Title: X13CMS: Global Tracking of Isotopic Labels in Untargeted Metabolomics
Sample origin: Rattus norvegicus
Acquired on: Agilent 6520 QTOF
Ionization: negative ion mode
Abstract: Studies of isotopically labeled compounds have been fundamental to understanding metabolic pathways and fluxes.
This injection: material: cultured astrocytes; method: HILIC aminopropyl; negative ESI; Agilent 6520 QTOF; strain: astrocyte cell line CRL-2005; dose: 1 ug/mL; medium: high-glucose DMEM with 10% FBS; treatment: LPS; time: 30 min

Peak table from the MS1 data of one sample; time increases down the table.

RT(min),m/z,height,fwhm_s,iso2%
33.30,484.106,4.0e3,24,-
33.34,500.080,6.2e3,24,-
33.37,506.090,2.9e3,23,-
33.48,170.032,3.2e3,22,-
33.52,831.127,9.2e3,15,25
33.52,184.000,7.5e3,45,-
33.54,847.101,3.7e3,14,28
33.57,795.130,3.8e3,16,-
33.60,667.113,3.2e3,19,-
33.62,684.076,4.9e3,19,-
33.62,562.030,3.6e3,18,-
33.65,541.052,2.8e3,19,-
33.66,245.111,2.5e3,25,-
33.68,208.019,2.4e3,29,-
33.71,174.989,4.6e3,54,-
33.73,154.011,5.5e3,38,-
33.88,152.001,2.8e3,22,-
33.90,189.001,3.0e3,19,-
34.02,95.980,5.6e3,48,-
34.05,114.982,3.3e3,41,-
34.10,181.006,2.6e3,51,-
34.20,61.989,1.1e4,41,-
34.21,288.116,3.3e3,15,-
34.21,122.967,3.1e3,32,-
34.23,56.996,9.9e3,315,-
34.23,274.057,3.2e3,39,-
34.26,260.021,5.1e3,22,-
34.35,329.109,3.5e3,22,-
34.38,266.038,3.6e3,35,-
34.41,167.029,4.7e3,24,-
34.41,169.044,4.5e3,25,-
34.41,539.085,2.8e3,22,-
34.43,228.062,6.3e3,25,-
34.43,351.092,2.7e3,27,-
34.45,280.034,9.4e3,21,-
34.45,427.122,5.9e3,21,-
34.45,561.066,2.4e3,23,-
34.46,644.172,7.2e3,17,-
34.46,365.121,3.8e3,18,-
34.46,142.996,3.6e3,41,-
